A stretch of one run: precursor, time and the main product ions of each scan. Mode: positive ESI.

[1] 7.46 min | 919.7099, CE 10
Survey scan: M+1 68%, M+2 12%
strong (>30%): 919.7073
medium (5-30%): 69.9284 84.9031 93.9395 119.9662 123.0881 248.1598 478.2486 485.5018 493.1567 538.5015 586.8439 668.0105 710.3683 733.1376 744.5291 813.4896 873.6602 900.6011

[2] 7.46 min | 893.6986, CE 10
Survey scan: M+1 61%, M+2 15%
strong (>30%): 113.1330 126.1272 139.8217 274.3064 321.8879 386.1875 435.3343 515.1710 543.6486 586.6056 607.6233 649.3381 654.2939 713.8015 748.6813 759.2283 762.9628 889.7893 893.7076

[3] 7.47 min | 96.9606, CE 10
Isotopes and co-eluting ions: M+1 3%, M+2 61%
strong (>30%): 51.8996 51.9077 76.0661

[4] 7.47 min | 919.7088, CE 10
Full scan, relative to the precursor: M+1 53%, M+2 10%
strong (>30%): 672.4463 919.7040
medium (5-30%): 60.0328 70.8834 108.8861 137.9005 170.0073 192.0835 276.2767 386.3858 394.0175 519.9606 529.7664 532.6878 550.6827 586.8863 624.8376 635.9158 648.9885 672.2135 741.6371 743.7592 773.8127

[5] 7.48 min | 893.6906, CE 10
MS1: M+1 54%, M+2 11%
strong (>30%): 82.9492
medium (5-30%): 86.9825 110.9264 225.9990 276.3117 303.2740 365.8691 393.8959 426.0551 472.3017 570.6503 617.1772 623.5981 639.5330 651.3066 663.7641 758.4448 789.2020 821.1065 893.6915

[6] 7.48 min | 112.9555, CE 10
strong (>30%): 82.2242 83.5656

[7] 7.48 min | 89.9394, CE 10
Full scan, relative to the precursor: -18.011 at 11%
strong (>30%): 51.0536 51.8958 66.7707 68.1681 70.8320 72.1683 79.5617 82.7780

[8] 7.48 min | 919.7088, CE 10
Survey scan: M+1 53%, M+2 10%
strong (>30%): 252.9265 919.7082
medium (5-30%): 107.9191 293.1963 332.1531 429.0458 603.7078 624.0459 666.1265 707.3914 872.9017

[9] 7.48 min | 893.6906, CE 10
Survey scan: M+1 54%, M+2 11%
strong (>30%): 874.8649 893.6924
medium (5-30%): 84.1016 104.0183 121.1540 127.0186 144.1220 298.7036 339.2941 438.7018 554.7416 564.5101 622.3163 637.8130 807.8274 821.4667 888.3950 891.5221

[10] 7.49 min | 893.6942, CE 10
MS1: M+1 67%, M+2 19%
strong (>30%): 249.9493
medium (5-30%): 250.0119 347.4274
weak (<5%): 893.6829

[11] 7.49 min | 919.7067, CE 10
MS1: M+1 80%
strong (>30%): 119.9389 450.0759 595.0906 647.2111 761.0684 919.7097
medium (5-30%): 100.1031 143.9253 218.0618 244.0879 320.7792 344.9273 413.4249 536.0724 567.4096 600.1136 653.7014 669.5195 686.3910 820.7800 824.9740 869.3053 875.3663 895.3559

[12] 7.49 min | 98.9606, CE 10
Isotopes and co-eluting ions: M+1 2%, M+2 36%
strong (>30%): 67.6677
weak (<5%): 67.7016

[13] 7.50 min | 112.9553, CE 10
strong (>30%): 54.1341 57.4518 64.8803 65.9689 70.4645 75.7121 76.0222 78.5486 89.7676 91.8110

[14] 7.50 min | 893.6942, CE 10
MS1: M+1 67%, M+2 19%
strong (>30%): 226.7897 283.9362 333.8725 605.6812 653.6228 653.7593 747.0427 768.0621 871.8211 893.7028
medium (5-30%): 119.0559 156.9837 250.7312 267.0093 597.7282 621.6351 805.5865

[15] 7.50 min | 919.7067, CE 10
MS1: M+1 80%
strong (>30%): 528.6709 904.5269 919.7050
medium (5-30%): 59.9950 107.9441 484.3574 508.7616 536.8217 701.0931 742.2539

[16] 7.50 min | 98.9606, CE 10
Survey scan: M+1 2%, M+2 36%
strong (>30%): 68.1044 74.4055 80.4974 86.8163 87.5142 90.4459 92.0997

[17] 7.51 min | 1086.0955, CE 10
strong (>30%): 314.9199 327.2169 341.2169 417.4157 520.4313 548.7866 600.5705 606.3266 700.3564 710.3896 767.4545 881.6120 882.7954 1015.2890 1030.0430 1045.8997 1054.9318 1079.9913
medium (5-30%): 75.0401 417.4425 669.5816 707.5052 900.2473 909.4047 968.7873 1016.8214

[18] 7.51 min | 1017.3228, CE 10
strong (>30%): 173.1301 510.8490 693.9193 707.9137 800.8945 853.7581 878.9915 895.9359 906.8954 909.8500 942.5255
medium (5-30%): 79.9262 169.0680 213.0373 311.7667 407.2212 408.2550 497.0804 510.3195 619.9539 698.1210 752.1806 763.4314 869.2734 1013.5247

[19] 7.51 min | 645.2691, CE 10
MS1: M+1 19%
strong (>30%): 645.2725
medium (5-30%): 70.9367 82.9989 123.0821 148.1533 187.8849 193.1086 266.2415 270.1036 270.8000 290.9121 326.9382 327.8684 360.0898 368.2851 392.2191 399.0939 399.1617 528.9618 533.9948 548.5065 561.2513 589.7328

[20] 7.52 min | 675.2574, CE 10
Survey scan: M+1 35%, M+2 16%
strong (>30%): 675.2579
medium (5-30%): 210.9860 226.9960 333.9548 340.3182 440.0690 623.7718 637.7432
weak (<5%): 121.8699 216.9836 585.6026 626.8333

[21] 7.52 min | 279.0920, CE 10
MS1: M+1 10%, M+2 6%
strong (>30%): 201.0472 279.0955
medium (5-30%): 72.9834 75.9898 79.0731 95.0429 169.9240 170.9205 171.8643 181.0638 183.0314 198.9658 220.8499 264.9884

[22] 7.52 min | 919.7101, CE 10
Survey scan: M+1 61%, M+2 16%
strong (>30%): 70.1045 219.2559 567.6525 574.6022 665.5554 826.3179 828.1535 837.0707 910.6497 919.7032

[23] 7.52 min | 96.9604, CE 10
strong (>30%): 60.4813 64.6266 68.1100 71.9417 76.0880 81.8155 82.0393 90.3001

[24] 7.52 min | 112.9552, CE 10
strong (>30%): 54.2307 55.9773 71.0437 71.8713 76.2988 86.4791 86.8606 89.1965 95.2564 100.1694

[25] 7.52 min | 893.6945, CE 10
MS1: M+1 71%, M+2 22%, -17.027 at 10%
strong (>30%): 893.6926
medium (5-30%): 80.9588 99.8701 145.1649 149.1341 281.8074 415.0303 672.5327 720.1888 721.9141 777.3547 792.5270

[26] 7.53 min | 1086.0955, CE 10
strong (>30%): 86.1234 107.1339 157.9366 360.0485 426.6530 605.3259 654.8753 655.0275 704.2929 834.2313 853.3735 1003.1664 1011.3790 1020.5495

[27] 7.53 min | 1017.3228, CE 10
strong (>30%): 102.0527 280.1919 285.0016 403.1315 459.0231 719.4368 720.8987 777.4316 778.9612 781.1804
medium (5-30%): 76.1041 228.8581 320.8088 487.1565 498.3056 533.4799 556.3532 556.3639 557.3510 611.6492 671.9026 755.3846 785.9393 892.5062 922.0923 926.5170 942.5620

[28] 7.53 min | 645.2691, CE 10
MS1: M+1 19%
strong (>30%): 540.1524 645.2716
medium (5-30%): 74.0816 75.0336 295.1807 355.7980 384.8853 385.8892 399.1601 401.1646 485.3654 578.8314 639.6411

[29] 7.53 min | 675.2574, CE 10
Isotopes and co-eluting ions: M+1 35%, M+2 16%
strong (>30%): 675.2642
medium (5-30%): 96.1104 118.9904 238.7338 330.2216 374.0710 386.0051 398.0750 480.7981 511.1324 659.8378 673.0245

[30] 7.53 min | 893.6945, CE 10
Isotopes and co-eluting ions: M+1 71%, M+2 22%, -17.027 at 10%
strong (>30%): 893.6963
medium (5-30%): 85.1208 323.0810 402.3159 407.2449 425.0226 457.2647 492.4859 631.7241 743.8992 831.9818 832.1087 836.4189

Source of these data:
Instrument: Waters SYNAPT G2-S
